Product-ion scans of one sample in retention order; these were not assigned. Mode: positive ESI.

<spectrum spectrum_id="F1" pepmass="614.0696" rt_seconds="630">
<ions>
<Peak MZ="610.7532" intensity="100"/>
<Peak MZ="174.0729" intensity="98"/>
<Peak MZ="249.0637" intensity="92"/>
<Peak MZ="610.4235" intensity="84"/>
<Peak MZ="563.3750" intensity="72"/>
<Peak MZ="203.0940" intensity="70"/>
<Peak MZ="365.1494" intensity="62"/>
<Peak MZ="505.3369" intensity="59"/>
<Peak MZ="209.0326" intensity="55"/>
<Peak MZ="247.0490" intensity="51"/>
<Peak MZ="447.2928" intensity="51"/>
<Peak MZ="307.1036" intensity="49"/>
<Peak MZ="232.1156" intensity="49"/>
<Peak MZ="423.1907" intensity="47"/>
<Peak MZ="539.2755" intensity="46"/>
<Peak MZ="481.2369" intensity="38"/>
<Peak MZ="611.0880" intensity="35"/>
<Peak MZ="309.0997" intensity="34"/>
<Peak MZ="389.2555" intensity="34"/>
<Peak MZ="261.1351" intensity="33"/>
<Peak MZ="597.3133" intensity="33"/>
<Peak MZ="155.0799" intensity="32"/>
</ions>
</spectrum>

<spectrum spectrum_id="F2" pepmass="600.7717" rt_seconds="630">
<ions>
<Peak MZ="447.2938" intensity="100"/>
<Peak MZ="389.2528" intensity="97"/>
<Peak MZ="438.2896" intensity="65"/>
<Peak MZ="505.3377" intensity="64"/>
<Peak MZ="409.2675" intensity="61"/>
<Peak MZ="117.0912" intensity="61"/>
<Peak MZ="467.3130" intensity="57"/>
<Peak MZ="496.3308" intensity="48"/>
<Peak MZ="563.3803" intensity="43"/>
<Peak MZ="313.1986" intensity="43"/>
<Peak MZ="380.2495" intensity="42"/>
<Peak MZ="331.2106" intensity="38"/>
<Peak MZ="175.1344" intensity="36"/>
<Peak MZ="525.3542" intensity="33"/>
<Peak MZ="380.7502" intensity="30"/>
<Peak MZ="157.1061" intensity="28"/>
<Peak MZ="496.8361" intensity="28"/>
<Peak MZ="351.2295" intensity="28"/>
<Peak MZ="371.2411" intensity="27"/>
<Peak MZ="467.8157" intensity="27"/>
<Peak MZ="186.1247" intensity="26"/>
<Peak MZ="233.1748" intensity="23"/>
</ions>
</spectrum>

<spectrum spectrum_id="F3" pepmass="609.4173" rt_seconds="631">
<ions>
<Peak MZ="609.4165" intensity="100"/>
<Peak MZ="174.0734" intensity="5"/>
<Peak MZ="447.2951" intensity="5"/>
<Peak MZ="389.2527" intensity="5"/>
<Peak MZ="505.3362" intensity="5"/>
<Peak MZ="563.3782" intensity="5"/>
<Peak MZ="232.1173" intensity="4"/>
<Peak MZ="409.2699" intensity="3"/>
<Peak MZ="203.0934" intensity="3"/>
<Peak MZ="249.0634" intensity="3"/>
<Peak MZ="438.2925" intensity="3"/>
<Peak MZ="467.3107" intensity="3"/>
<Peak MZ="117.0910" intensity="2"/>
<Peak MZ="209.0327" intensity="2"/>
<Peak MZ="247.0481" intensity="2"/>
<Peak MZ="313.1996" intensity="2"/>
<Peak MZ="380.2487" intensity="2"/>
<Peak MZ="307.1045" intensity="2"/>
<Peak MZ="331.2128" intensity="2"/>
<Peak MZ="233.1152" intensity="2"/>
<Peak MZ="175.1340" intensity="2"/>
<Peak MZ="175.0702" intensity="2"/>
</ions>
</spectrum>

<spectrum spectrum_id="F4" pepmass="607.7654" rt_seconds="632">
<ions>
<Peak MZ="505.3343" intensity="100"/>
<Peak MZ="232.1142" intensity="100"/>
<Peak MZ="447.2916" intensity="96"/>
<Peak MZ="563.3772" intensity="94"/>
<Peak MZ="389.2527" intensity="94"/>
<Peak MZ="203.0949" intensity="74"/>
<Peak MZ="174.0730" intensity="72"/>
<Peak MZ="380.2476" intensity="57"/>
<Peak MZ="467.3131" intensity="55"/>
<Peak MZ="117.0904" intensity="55"/>
<Peak MZ="371.2424" intensity="54"/>
<Peak MZ="409.2716" intensity="54"/>
<Peak MZ="438.2905" intensity="48"/>
<Peak MZ="175.1329" intensity="47"/>
<Peak MZ="261.1359" intensity="45"/>
<Peak MZ="155.0798" intensity="43"/>
<Peak MZ="351.2268" intensity="41"/>
<Peak MZ="496.3294" intensity="40"/>
<Peak MZ="313.2006" intensity="38"/>
<Peak MZ="249.0637" intensity="36"/>
<Peak MZ="496.8379" intensity="36"/>
<Peak MZ="157.1222" intensity="33"/>
</ions>
</spectrum>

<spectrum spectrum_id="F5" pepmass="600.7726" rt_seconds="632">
<ions>
<Peak MZ="447.2960" intensity="100"/>
<Peak MZ="389.2541" intensity="85"/>
<Peak MZ="505.3401" intensity="81"/>
<Peak MZ="380.2499" intensity="80"/>
<Peak MZ="438.2904" intensity="77"/>
<Peak MZ="117.0907" intensity="71"/>
<Peak MZ="409.2711" intensity="56"/>
<Peak MZ="467.3108" intensity="56"/>
<Peak MZ="175.1343" intensity="51"/>
<Peak MZ="313.2002" intensity="47"/>
<Peak MZ="563.3803" intensity="47"/>
<Peak MZ="351.2259" intensity="42"/>
<Peak MZ="496.3346" intensity="41"/>
<Peak MZ="438.7915" intensity="40"/>
<Peak MZ="186.1247" intensity="37"/>
<Peak MZ="371.2386" intensity="32"/>
<Peak MZ="467.8135" intensity="30"/>
<Peak MZ="525.3558" intensity="29"/>
<Peak MZ="409.7687" intensity="29"/>
<Peak MZ="448.3005" intensity="29"/>
<Peak MZ="380.7526" intensity="28"/>
<Peak MZ="554.3784" intensity="25"/>
</ions>
</spectrum>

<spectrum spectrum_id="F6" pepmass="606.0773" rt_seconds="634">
<ions>
<Peak MZ="447.2936" intensity="100"/>
<Peak MZ="389.2526" intensity="71"/>
<Peak MZ="563.3784" intensity="67"/>
<Peak MZ="505.3379" intensity="65"/>
<Peak MZ="117.0912" intensity="59"/>
<Peak MZ="380.2464" intensity="50"/>
<Peak MZ="438.2905" intensity="49"/>
<Peak MZ="174.0723" intensity="46"/>
<Peak MZ="313.2029" intensity="38"/>
<Peak MZ="203.0935" intensity="38"/>
<Peak MZ="331.2129" intensity="37"/>
<Peak MZ="175.1348" intensity="37"/>
<Peak MZ="232.1142" intensity="35"/>
<Peak MZ="409.2705" intensity="34"/>
<Peak MZ="467.3130" intensity="34"/>
<Peak MZ="496.8344" intensity="32"/>
<Peak MZ="448.3002" intensity="32"/>
<Peak MZ="261.1383" intensity="31"/>
<Peak MZ="409.7710" intensity="29"/>
<Peak MZ="157.1057" intensity="29"/>
<Peak MZ="186.1250" intensity="28"/>
<Peak MZ="496.3297" intensity="28"/>
</ions>
</spectrum>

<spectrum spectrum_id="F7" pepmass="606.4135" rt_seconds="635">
<ions>
<Peak MZ="447.2960" intensity="100"/>
<Peak MZ="389.2519" intensity="97"/>
<Peak MZ="505.3391" intensity="60"/>
<Peak MZ="563.3764" intensity="58"/>
<Peak MZ="203.0944" intensity="50"/>
<Peak MZ="174.0717" intensity="49"/>
<Peak MZ="380.2501" intensity="48"/>
<Peak MZ="409.2688" intensity="48"/>
<Peak MZ="232.1168" intensity="47"/>
<Peak MZ="313.2024" intensity="45"/>
<Peak MZ="117.0911" intensity="40"/>
<Peak MZ="409.7699" intensity="38"/>
<Peak MZ="496.3367" intensity="33"/>
<Peak MZ="467.3083" intensity="32"/>
<Peak MZ="331.2101" intensity="31"/>
<Peak MZ="438.7944" intensity="30"/>
<Peak MZ="155.0797" intensity="30"/>
<Peak MZ="467.8200" intensity="30"/>
<Peak MZ="438.2868" intensity="29"/>
<Peak MZ="175.1308" intensity="27"/>
<Peak MZ="564.3791" intensity="26"/>
<Peak MZ="448.2945" intensity="25"/>
</ions>
</spectrum>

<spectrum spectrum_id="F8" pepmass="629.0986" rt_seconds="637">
<ions>
<Peak MZ="629.0986" intensity="100"/>
<Peak MZ="505.3374" intensity="8"/>
<Peak MZ="389.2545" intensity="8"/>
<Peak MZ="438.2894" intensity="8"/>
<Peak MZ="447.2939" intensity="7"/>
<Peak MZ="621.4222" intensity="7"/>
<Peak MZ="563.3781" intensity="5"/>
<Peak MZ="371.2440" intensity="5"/>
<Peak MZ="117.0931" intensity="5"/>
<Peak MZ="409.2708" intensity="5"/>
<Peak MZ="380.2455" intensity="4"/>
<Peak MZ="261.1371" intensity="4"/>
<Peak MZ="203.0926" intensity="4"/>
<Peak MZ="503.3193" intensity="3"/>
<Peak MZ="233.1777" intensity="3"/>
<Peak MZ="232.1152" intensity="3"/>
<Peak MZ="249.0648" intensity="3"/>
<Peak MZ="387.2425" intensity="3"/>
<Peak MZ="175.0743" intensity="3"/>
<Peak MZ="204.0961" intensity="3"/>
<Peak MZ="467.8102" intensity="3"/>
<Peak MZ="290.1584" intensity="3"/>
</ions>
</spectrum>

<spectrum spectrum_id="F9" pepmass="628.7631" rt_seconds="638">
<ions>
<Peak MZ="628.7645" intensity="100"/>
<Peak MZ="447.2930" intensity="7"/>
<Peak MZ="621.4222" intensity="6"/>
<Peak MZ="563.3804" intensity="6"/>
<Peak MZ="389.2503" intensity="6"/>
<Peak MZ="505.3340" intensity="5"/>
<Peak MZ="117.0911" intensity="4"/>
<Peak MZ="409.2711" intensity="4"/>
<Peak MZ="409.7728" intensity="4"/>
<Peak MZ="174.0726" intensity="4"/>
<Peak MZ="203.0922" intensity="4"/>
<Peak MZ="467.3127" intensity="3"/>
<Peak MZ="438.2905" intensity="3"/>
<Peak MZ="115.0753" intensity="3"/>
<Peak MZ="496.8366" intensity="3"/>
<Peak MZ="496.3307" intensity="3"/>
<Peak MZ="232.1156" intensity="3"/>
<Peak MZ="331.2111" intensity="3"/>
<Peak MZ="155.0797" intensity="3"/>
<Peak MZ="622.4228" intensity="3"/>
<Peak MZ="249.0655" intensity="3"/>
<Peak MZ="467.8111" intensity="2"/>
</ions>
</spectrum>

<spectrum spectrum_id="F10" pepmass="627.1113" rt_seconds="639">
<ions>
<Peak MZ="624.0358" intensity="100"/>
<Peak MZ="447.2963" intensity="25"/>
<Peak MZ="389.2511" intensity="22"/>
<Peak MZ="621.4201" intensity="21"/>
<Peak MZ="563.3795" intensity="21"/>
<Peak MZ="409.2713" intensity="21"/>
<Peak MZ="117.0913" intensity="20"/>
<Peak MZ="505.3372" intensity="19"/>
<Peak MZ="380.2502" intensity="17"/>
<Peak MZ="467.3143" intensity="16"/>
<Peak MZ="438.2928" intensity="16"/>
<Peak MZ="232.1165" intensity="15"/>
<Peak MZ="174.0744" intensity="14"/>
<Peak MZ="525.3544" intensity="12"/>
<Peak MZ="175.1354" intensity="12"/>
<Peak MZ="623.0336" intensity="12"/>
<Peak MZ="496.3326" intensity="12"/>
<Peak MZ="622.4283" intensity="11"/>
<Peak MZ="203.0952" intensity="11"/>
<Peak MZ="155.0806" intensity="11"/>
<Peak MZ="542.0144" intensity="10"/>
<Peak MZ="623.9741" intensity="10"/>
</ions>
</spectrum>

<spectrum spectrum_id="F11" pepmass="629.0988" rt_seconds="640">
<ions>
<Peak MZ="629.0993" intensity="100"/>
<Peak MZ="505.3359" intensity="7"/>
<Peak MZ="447.2965" intensity="6"/>
<Peak MZ="389.2525" intensity="6"/>
<Peak MZ="563.3779" intensity="6"/>
<Peak MZ="621.4208" intensity="5"/>
<Peak MZ="467.3141" intensity="4"/>
<Peak MZ="409.2704" intensity="4"/>
<Peak MZ="117.0912" intensity="3"/>
<Peak MZ="438.2899" intensity="3"/>
<Peak MZ="174.0745" intensity="3"/>
<Peak MZ="203.0952" intensity="3"/>
<Peak MZ="380.2504" intensity="3"/>
<Peak MZ="496.3380" intensity="3"/>
<Peak MZ="313.2030" intensity="2"/>
<Peak MZ="622.4198" intensity="2"/>
<Peak MZ="506.3386" intensity="2"/>
<Peak MZ="331.2099" intensity="2"/>
<Peak MZ="232.1158" intensity="2"/>
<Peak MZ="496.8315" intensity="2"/>
<Peak MZ="467.8153" intensity="2"/>
<Peak MZ="525.3569" intensity="2"/>
</ions>
</spectrum>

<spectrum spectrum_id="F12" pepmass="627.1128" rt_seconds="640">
<ions>
<Peak MZ="624.0350" intensity="100"/>
<Peak MZ="563.3781" intensity="42"/>
<Peak MZ="505.3398" intensity="41"/>
<Peak MZ="447.2934" intensity="40"/>
<Peak MZ="621.4180" intensity="38"/>
<Peak MZ="389.2519" intensity="30"/>
<Peak MZ="438.2905" intensity="26"/>
<Peak MZ="409.2661" intensity="23"/>
<Peak MZ="117.0914" intensity="23"/>
<Peak MZ="380.2499" intensity="22"/>
<Peak MZ="331.2108" intensity="21"/>
<Peak MZ="496.3330" intensity="21"/>
<Peak MZ="467.3116" intensity="20"/>
<Peak MZ="175.1341" intensity="19"/>
<Peak MZ="232.1156" intensity="19"/>
<Peak MZ="625.0391" intensity="17"/>
<Peak MZ="313.1977" intensity="17"/>
<Peak MZ="174.0725" intensity="16"/>
<Peak MZ="157.1039" intensity="16"/>
<Peak MZ="525.3542" intensity="15"/>
<Peak MZ="448.2958" intensity="14"/>
<Peak MZ="564.3839" intensity="13"/>
</ions>
</spectrum>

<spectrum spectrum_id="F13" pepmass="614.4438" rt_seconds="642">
<ions>
<Peak MZ="108.0864" intensity="100"/>
<Peak MZ="117.0912" intensity="88"/>
<Peak MZ="175.1335" intensity="68"/>
<Peak MZ="447.2969" intensity="54"/>
<Peak MZ="99.0803" intensity="50"/>
<Peak MZ="233.1741" intensity="47"/>
<Peak MZ="137.1063" intensity="46"/>
<Peak MZ="157.1222" intensity="46"/>
<Peak MZ="115.0751" intensity="45"/>
<Peak MZ="389.2547" intensity="40"/>
<Peak MZ="166.1290" intensity="38"/>
<Peak MZ="87.0437" intensity="35"/>
<Peak MZ="563.3783" intensity="35"/>
<Peak MZ="505.3379" intensity="31"/>
<Peak MZ="195.1507" intensity="20"/>
<Peak MZ="79.0654" intensity="16"/>
<Peak MZ="81.0309" intensity="16"/>
<Peak MZ="564.3828" intensity="15"/>
<Peak MZ="331.2123" intensity="15"/>
<Peak MZ="255.1610" intensity="13"/>
<Peak MZ="101.0972" intensity="12"/>
<Peak MZ="561.3621" intensity="12"/>
</ions>
</spectrum>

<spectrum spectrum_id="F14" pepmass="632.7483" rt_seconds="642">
<ions>
<Peak MZ="629.4337" intensity="100"/>
<Peak MZ="629.7675" intensity="57"/>
<Peak MZ="629.0984" intensity="46"/>
<Peak MZ="630.1025" intensity="16"/>
<Peak MZ="174.0739" intensity="7"/>
<Peak MZ="621.4225" intensity="7"/>
<Peak MZ="628.7665" intensity="7"/>
<Peak MZ="249.0628" intensity="6"/>
<Peak MZ="630.4352" intensity="6"/>
<Peak MZ="307.1066" intensity="5"/>
<Peak MZ="203.0933" intensity="5"/>
<Peak MZ="247.0482" intensity="5"/>
<Peak MZ="563.3793" intensity="4"/>
<Peak MZ="447.2984" intensity="4"/>
<Peak MZ="505.3360" intensity="4"/>
<Peak MZ="209.0316" intensity="4"/>
<Peak MZ="232.1168" intensity="4"/>
<Peak MZ="365.1480" intensity="4"/>
<Peak MZ="539.2755" intensity="4"/>
<Peak MZ="423.1927" intensity="3"/>
<Peak MZ="481.2310" intensity="3"/>
<Peak MZ="175.0708" intensity="3"/>
</ions>
</spectrum>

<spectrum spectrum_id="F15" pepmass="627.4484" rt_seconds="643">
<ions>
<Peak MZ="447.2948" intensity="100"/>
<Peak MZ="624.0340" intensity="95"/>
<Peak MZ="389.2520" intensity="90"/>
<Peak MZ="505.3371" intensity="85"/>
<Peak MZ="621.4207" intensity="84"/>
<Peak MZ="563.3789" intensity="75"/>
<Peak MZ="409.2712" intensity="65"/>
<Peak MZ="438.2923" intensity="63"/>
<Peak MZ="117.0910" intensity="51"/>
<Peak MZ="174.0727" intensity="46"/>
<Peak MZ="467.3105" intensity="43"/>
<Peak MZ="175.1330" intensity="40"/>
<Peak MZ="380.2500" intensity="39"/>
<Peak MZ="313.2009" intensity="39"/>
<Peak MZ="232.1155" intensity="38"/>
<Peak MZ="203.0954" intensity="36"/>
<Peak MZ="564.3796" intensity="35"/>
<Peak MZ="496.3318" intensity="32"/>
<Peak MZ="186.1259" intensity="31"/>
<Peak MZ="622.4267" intensity="30"/>
<Peak MZ="331.2107" intensity="28"/>
<Peak MZ="233.1757" intensity="28"/>
</ions>
</spectrum>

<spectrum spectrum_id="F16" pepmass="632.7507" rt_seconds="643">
<ions>
<Peak MZ="629.4326" intensity="100"/>
<Peak MZ="629.7675" intensity="59"/>
<Peak MZ="629.0989" intensity="50"/>
<Peak MZ="630.1028" intensity="19"/>
<Peak MZ="174.0733" intensity="9"/>
<Peak MZ="249.0638" intensity="8"/>
<Peak MZ="630.4362" intensity="7"/>
<Peak MZ="505.3351" intensity="6"/>
<Peak MZ="365.1496" intensity="5"/>
<Peak MZ="423.1894" intensity="5"/>
<Peak MZ="628.7628" intensity="5"/>
<Peak MZ="307.1057" intensity="5"/>
<Peak MZ="563.3790" intensity="5"/>
<Peak MZ="447.2946" intensity="5"/>
<Peak MZ="209.0320" intensity="5"/>
<Peak MZ="232.1149" intensity="5"/>
<Peak MZ="247.0491" intensity="5"/>
<Peak MZ="621.4200" intensity="4"/>
<Peak MZ="481.2299" intensity="4"/>
<Peak MZ="251.0600" intensity="4"/>
<Peak MZ="597.3193" intensity="4"/>
<Peak MZ="203.0927" intensity="4"/>
</ions>
</spectrum>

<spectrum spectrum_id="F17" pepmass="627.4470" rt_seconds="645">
<ions>
<Peak MZ="621.4216" intensity="100"/>
<Peak MZ="447.2952" intensity="100"/>
<Peak MZ="389.2541" intensity="84"/>
<Peak MZ="505.3367" intensity="83"/>
<Peak MZ="624.0355" intensity="82"/>
<Peak MZ="563.3795" intensity="76"/>
<Peak MZ="117.0910" intensity="70"/>
<Peak MZ="438.2899" intensity="62"/>
<Peak MZ="467.3136" intensity="57"/>
<Peak MZ="496.3331" intensity="52"/>
<Peak MZ="409.2702" intensity="50"/>
<Peak MZ="380.2480" intensity="47"/>
<Peak MZ="313.1994" intensity="42"/>
<Peak MZ="175.1341" intensity="41"/>
<Peak MZ="174.0731" intensity="40"/>
<Peak MZ="203.0947" intensity="39"/>
<Peak MZ="232.1151" intensity="38"/>
<Peak MZ="186.1251" intensity="36"/>
<Peak MZ="506.3429" intensity="34"/>
<Peak MZ="525.3540" intensity="32"/>
<Peak MZ="351.2265" intensity="31"/>
<Peak MZ="622.4258" intensity="31"/>
</ions>
</spectrum>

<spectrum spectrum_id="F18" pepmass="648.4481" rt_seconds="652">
<ions>
<Peak MZ="648.4459" intensity="100"/>
<Peak MZ="337.1063" intensity="32"/>
<Peak MZ="505.3354" intensity="8"/>
<Peak MZ="389.2520" intensity="7"/>
<Peak MZ="563.3795" intensity="7"/>
<Peak MZ="447.2948" intensity="7"/>
<Peak MZ="438.2903" intensity="6"/>
<Peak MZ="409.2717" intensity="6"/>
<Peak MZ="467.3120" intensity="5"/>
<Peak MZ="175.1351" intensity="5"/>
<Peak MZ="117.0919" intensity="5"/>
<Peak MZ="331.2110" intensity="4"/>
<Peak MZ="338.1076" intensity="4"/>
<Peak MZ="621.4172" intensity="4"/>
<Peak MZ="313.2039" intensity="3"/>
<Peak MZ="496.3332" intensity="3"/>
<Peak MZ="174.0716" intensity="3"/>
<Peak MZ="525.3490" intensity="3"/>
<Peak MZ="115.0741" intensity="3"/>
<Peak MZ="203.0950" intensity="3"/>
<Peak MZ="438.7905" intensity="3"/>
<Peak MZ="554.3748" intensity="3"/>
</ions>
</spectrum>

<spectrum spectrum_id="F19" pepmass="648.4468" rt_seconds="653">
<ions>
<Peak MZ="648.4470" intensity="100"/>
<Peak MZ="337.1064" intensity="18"/>
<Peak MZ="447.2931" intensity="9"/>
<Peak MZ="621.4188" intensity="8"/>
<Peak MZ="505.3369" intensity="7"/>
<Peak MZ="563.3813" intensity="7"/>
<Peak MZ="409.2708" intensity="6"/>
<Peak MZ="389.2533" intensity="6"/>
<Peak MZ="380.2458" intensity="5"/>
<Peak MZ="467.3102" intensity="5"/>
<Peak MZ="438.2913" intensity="4"/>
<Peak MZ="117.0917" intensity="4"/>
<Peak MZ="174.0731" intensity="3"/>
<Peak MZ="525.3543" intensity="3"/>
<Peak MZ="203.0935" intensity="3"/>
<Peak MZ="338.1106" intensity="3"/>
<Peak MZ="155.0796" intensity="3"/>
<Peak MZ="371.2422" intensity="3"/>
<Peak MZ="175.1344" intensity="2"/>
<Peak MZ="157.1064" intensity="2"/>
<Peak MZ="506.3398" intensity="2"/>
<Peak MZ="409.7716" intensity="2"/>
</ions>
</spectrum>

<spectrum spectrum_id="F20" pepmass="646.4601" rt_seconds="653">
<ions>
<Peak MZ="447.2940" intensity="100"/>
<Peak MZ="621.4213" intensity="91"/>
<Peak MZ="389.2545" intensity="87"/>
<Peak MZ="117.0914" intensity="80"/>
<Peak MZ="505.3350" intensity="79"/>
<Peak MZ="337.1089" intensity="73"/>
<Peak MZ="438.2916" intensity="72"/>
<Peak MZ="563.3762" intensity="67"/>
<Peak MZ="380.2508" intensity="63"/>
<Peak MZ="409.2688" intensity="62"/>
<Peak MZ="467.3099" intensity="56"/>
<Peak MZ="496.3392" intensity="42"/>
<Peak MZ="186.1241" intensity="39"/>
<Peak MZ="157.1042" intensity="37"/>
<Peak MZ="203.0945" intensity="37"/>
<Peak MZ="175.1337" intensity="37"/>
<Peak MZ="438.7904" intensity="35"/>
<Peak MZ="313.1988" intensity="34"/>
<Peak MZ="371.2432" intensity="34"/>
<Peak MZ="233.1782" intensity="34"/>
<Peak MZ="467.8113" intensity="31"/>
<Peak MZ="496.8348" intensity="31"/>
</ions>
</spectrum>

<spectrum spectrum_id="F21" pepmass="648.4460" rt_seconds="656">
<ions>
<Peak MZ="648.4469" intensity="100"/>
<Peak MZ="337.1062" intensity="8"/>
<Peak MZ="447.2964" intensity="8"/>
<Peak MZ="389.2523" intensity="6"/>
<Peak MZ="505.3382" intensity="6"/>
<Peak MZ="621.4207" intensity="6"/>
<Peak MZ="563.3800" intensity="6"/>
<Peak MZ="438.2899" intensity="5"/>
<Peak MZ="117.0916" intensity="5"/>
<Peak MZ="409.2694" intensity="4"/>
<Peak MZ="380.2485" intensity="4"/>
<Peak MZ="467.3115" intensity="4"/>
<Peak MZ="496.3332" intensity="3"/>
<Peak MZ="175.1334" intensity="3"/>
<Peak MZ="351.2273" intensity="3"/>
<Peak MZ="525.3565" intensity="3"/>
<Peak MZ="313.1980" intensity="2"/>
<Peak MZ="331.2119" intensity="2"/>
<Peak MZ="232.1157" intensity="2"/>
<Peak MZ="622.4304" intensity="2"/>
<Peak MZ="174.0733" intensity="2"/>
<Peak MZ="438.7919" intensity="2"/>
</ions>
</spectrum>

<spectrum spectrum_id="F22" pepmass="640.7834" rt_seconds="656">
<ions>
<Peak MZ="447.2926" intensity="100"/>
<Peak MZ="505.3391" intensity="84"/>
<Peak MZ="409.2693" intensity="83"/>
<Peak MZ="117.0915" intensity="82"/>
<Peak MZ="438.2927" intensity="71"/>
<Peak MZ="621.4219" intensity="69"/>
<Peak MZ="389.2529" intensity="67"/>
<Peak MZ="380.2499" intensity="58"/>
<Peak MZ="563.3774" intensity="55"/>
<Peak MZ="638.4311" intensity="54"/>
<Peak MZ="638.1017" intensity="53"/>
<Peak MZ="496.3349" intensity="50"/>
<Peak MZ="351.2280" intensity="47"/>
<Peak MZ="175.1323" intensity="45"/>
<Peak MZ="467.3101" intensity="44"/>
<Peak MZ="186.1256" intensity="42"/>
<Peak MZ="467.8181" intensity="41"/>
<Peak MZ="313.2019" intensity="38"/>
<Peak MZ="409.7691" intensity="38"/>
<Peak MZ="525.3523" intensity="36"/>
<Peak MZ="233.1755" intensity="36"/>
<Peak MZ="157.1217" intensity="34"/>
</ions>
</spectrum>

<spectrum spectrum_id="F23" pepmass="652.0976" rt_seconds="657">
<ions>
<Peak MZ="648.7813" intensity="100"/>
<Peak MZ="648.4462" intensity="78"/>
<Peak MZ="649.1154" intensity="55"/>
<Peak MZ="337.1068" intensity="19"/>
<Peak MZ="649.4470" intensity="16"/>
<Peak MZ="648.1143" intensity="6"/>
<Peak MZ="649.7839" intensity="6"/>
<Peak MZ="621.4211" intensity="6"/>
<Peak MZ="174.0738" intensity="6"/>
<Peak MZ="338.1098" intensity="6"/>
<Peak MZ="249.0638" intensity="5"/>
<Peak MZ="203.0943" intensity="5"/>
<Peak MZ="563.3792" intensity="4"/>
<Peak MZ="247.0480" intensity="4"/>
<Peak MZ="307.1057" intensity="4"/>
<Peak MZ="505.3365" intensity="4"/>
<Peak MZ="232.1140" intensity="4"/>
<Peak MZ="423.1872" intensity="4"/>
<Peak MZ="481.2322" intensity="3"/>
<Peak MZ="447.2963" intensity="3"/>
<Peak MZ="365.1476" intensity="3"/>
<Peak MZ="209.0335" intensity="3"/>
</ions>
</spectrum>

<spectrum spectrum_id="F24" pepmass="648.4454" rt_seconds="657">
<ions>
<Peak MZ="648.4462" intensity="100"/>
<Peak MZ="447.2956" intensity="7"/>
<Peak MZ="621.4207" intensity="7"/>
<Peak MZ="389.2535" intensity="6"/>
<Peak MZ="563.3798" intensity="6"/>
<Peak MZ="505.3369" intensity="6"/>
<Peak MZ="337.1063" intensity="5"/>
<Peak MZ="409.2700" intensity="5"/>
<Peak MZ="467.3100" intensity="5"/>
<Peak MZ="438.2911" intensity="4"/>
<Peak MZ="117.0920" intensity="4"/>
<Peak MZ="496.3330" intensity="4"/>
<Peak MZ="380.2479" intensity="3"/>
<Peak MZ="175.1343" intensity="3"/>
<Peak MZ="525.3571" intensity="3"/>
<Peak MZ="351.2272" intensity="2"/>
<Peak MZ="313.1994" intensity="2"/>
<Peak MZ="371.2418" intensity="2"/>
<Peak MZ="438.7914" intensity="2"/>
<Peak MZ="467.8135" intensity="2"/>
<Peak MZ="174.0738" intensity="2"/>
<Peak MZ="622.4221" intensity="2"/>
</ions>
</spectrum>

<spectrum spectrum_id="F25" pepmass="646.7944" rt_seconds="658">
<ions>
<Peak MZ="447.2939" intensity="100"/>
<Peak MZ="621.4198" intensity="87"/>
<Peak MZ="505.3362" intensity="82"/>
<Peak MZ="389.2529" intensity="81"/>
<Peak MZ="563.3786" intensity="76"/>
<Peak MZ="409.2710" intensity="69"/>
<Peak MZ="438.2884" intensity="65"/>
<Peak MZ="117.0912" intensity="60"/>
<Peak MZ="467.3134" intensity="57"/>
<Peak MZ="175.1336" intensity="49"/>
<Peak MZ="337.1065" intensity="48"/>
<Peak MZ="380.2487" intensity="48"/>
<Peak MZ="496.3320" intensity="46"/>
<Peak MZ="186.1248" intensity="43"/>
<Peak MZ="467.8144" intensity="38"/>
<Peak MZ="371.2425" intensity="36"/>
<Peak MZ="313.2006" intensity="34"/>
<Peak MZ="331.2112" intensity="33"/>
<Peak MZ="438.7917" intensity="32"/>
<Peak MZ="157.1042" intensity="32"/>
<Peak MZ="525.3525" intensity="31"/>
<Peak MZ="351.2267" intensity="30"/>
</ions>
</spectrum>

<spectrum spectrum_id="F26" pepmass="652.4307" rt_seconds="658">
<ions>
<Peak MZ="649.1154" intensity="100"/>
<Peak MZ="648.7808" intensity="88"/>
<Peak MZ="649.4485" intensity="43"/>
<Peak MZ="337.1067" intensity="40"/>
<Peak MZ="649.7814" intensity="13"/>
<Peak MZ="174.0726" intensity="13"/>
<Peak MZ="621.4220" intensity="12"/>
<Peak MZ="563.3802" intensity="11"/>
<Peak MZ="648.4454" intensity="10"/>
<Peak MZ="249.0619" intensity="10"/>
<Peak MZ="338.1094" intensity="9"/>
<Peak MZ="505.3357" intensity="9"/>
<Peak MZ="247.0484" intensity="8"/>
<Peak MZ="203.0938" intensity="8"/>
<Peak MZ="232.1161" intensity="8"/>
<Peak MZ="307.1041" intensity="7"/>
<Peak MZ="365.1464" intensity="7"/>
<Peak MZ="209.0312" intensity="6"/>
<Peak MZ="481.2310" intensity="6"/>
<Peak MZ="423.1906" intensity="6"/>
<Peak MZ="389.2526" intensity="6"/>
<Peak MZ="261.1355" intensity="6"/>
</ions>
</spectrum>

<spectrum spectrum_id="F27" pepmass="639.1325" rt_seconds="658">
<ions>
<Peak MZ="447.2956" intensity="100"/>
<Peak MZ="389.2534" intensity="80"/>
<Peak MZ="438.2896" intensity="74"/>
<Peak MZ="117.0911" intensity="66"/>
<Peak MZ="505.3374" intensity="54"/>
<Peak MZ="496.3325" intensity="54"/>
<Peak MZ="409.2697" intensity="51"/>
<Peak MZ="563.3763" intensity="50"/>
<Peak MZ="467.3129" intensity="49"/>
<Peak MZ="621.4217" intensity="47"/>
<Peak MZ="380.2483" intensity="47"/>
<Peak MZ="175.1343" intensity="43"/>
<Peak MZ="438.7946" intensity="40"/>
<Peak MZ="351.2297" intensity="34"/>
<Peak MZ="409.7704" intensity="32"/>
<Peak MZ="525.3546" intensity="30"/>
<Peak MZ="371.2427" intensity="29"/>
<Peak MZ="467.8096" intensity="29"/>
<Peak MZ="342.2229" intensity="28"/>
<Peak MZ="331.2118" intensity="26"/>
<Peak MZ="157.1221" intensity="26"/>
<Peak MZ="233.1769" intensity="25"/>
</ions>
</spectrum>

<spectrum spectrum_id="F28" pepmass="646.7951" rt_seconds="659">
<ions>
<Peak MZ="447.2956" intensity="100"/>
<Peak MZ="505.3370" intensity="87"/>
<Peak MZ="621.4211" intensity="84"/>
<Peak MZ="563.3773" intensity="76"/>
<Peak MZ="389.2540" intensity="76"/>
<Peak MZ="438.2915" intensity="61"/>
<Peak MZ="467.3129" intensity="58"/>
<Peak MZ="496.3326" intensity="52"/>
<Peak MZ="380.2486" intensity="52"/>
<Peak MZ="117.0911" intensity="50"/>
<Peak MZ="409.2695" intensity="49"/>
<Peak MZ="175.1334" intensity="40"/>
<Peak MZ="337.1076" intensity="37"/>
<Peak MZ="186.1253" intensity="35"/>
<Peak MZ="467.8137" intensity="32"/>
<Peak MZ="331.2101" intensity="30"/>
<Peak MZ="371.2443" intensity="29"/>
<Peak MZ="438.7933" intensity="28"/>
<Peak MZ="525.3549" intensity="26"/>
<Peak MZ="313.1991" intensity="26"/>
<Peak MZ="622.4243" intensity="25"/>
<Peak MZ="233.1764" intensity="25"/>
</ions>
</spectrum>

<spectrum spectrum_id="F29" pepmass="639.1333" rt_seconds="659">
<ions>
<Peak MZ="447.2944" intensity="100"/>
<Peak MZ="409.2705" intensity="80"/>
<Peak MZ="389.2536" intensity="80"/>
<Peak MZ="438.2904" intensity="80"/>
<Peak MZ="117.0918" intensity="78"/>
<Peak MZ="505.3348" intensity="73"/>
<Peak MZ="380.2478" intensity="69"/>
<Peak MZ="467.3084" intensity="66"/>
<Peak MZ="496.3321" intensity="58"/>
<Peak MZ="563.3784" intensity="51"/>
<Peak MZ="175.1333" intensity="47"/>
<Peak MZ="313.2008" intensity="44"/>
<Peak MZ="621.4214" intensity="39"/>
<Peak MZ="233.1770" intensity="39"/>
<Peak MZ="525.3527" intensity="38"/>
<Peak MZ="438.7920" intensity="37"/>
<Peak MZ="496.8362" intensity="35"/>
<Peak MZ="157.1231" intensity="32"/>
<Peak MZ="467.8130" intensity="32"/>
<Peak MZ="448.2972" intensity="31"/>
<Peak MZ="186.1258" intensity="30"/>
<Peak MZ="351.2297" intensity="29"/>
</ions>
</spectrum>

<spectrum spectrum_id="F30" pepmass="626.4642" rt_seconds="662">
<ions>
<Peak MZ="623.0343" intensity="100"/>
<Peak MZ="624.0369" intensity="26"/>
<Peak MZ="541.0110" intensity="10"/>
<Peak MZ="175.1337" intensity="4"/>
<Peak MZ="559.0186" intensity="4"/>
<Peak MZ="117.0915" intensity="3"/>
<Peak MZ="476.9969" intensity="3"/>
<Peak MZ="478.9852" intensity="3"/>
<Peak MZ="99.0815" intensity="2"/>
<Peak MZ="622.0334" intensity="2"/>
<Peak MZ="394.9767" intensity="2"/>
<Peak MZ="115.0724" intensity="2"/>
<Peak MZ="477.9927" intensity="2"/>
<Peak MZ="87.0445" intensity="2"/>
<Peak MZ="542.0103" intensity="2"/>
<Peak MZ="622.9120" intensity="2"/>
<Peak MZ="456.9958" intensity="2"/>
<Peak MZ="97.0634" intensity="2"/>
<Peak MZ="393.9750" intensity="2"/>
<Peak MZ="415.9721" intensity="1"/>
<Peak MZ="108.0852" intensity="1"/>
<Peak MZ="540.0067" intensity="1"/>
</ions>
</spectrum>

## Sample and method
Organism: Homo sapiens
Instrument: maXis
Preparation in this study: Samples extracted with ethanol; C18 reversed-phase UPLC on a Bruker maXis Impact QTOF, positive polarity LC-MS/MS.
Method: C18 RP-UPLC maXis Impact positive mode
Material: oral cavity swab
Clinical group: healthy late preterm infant
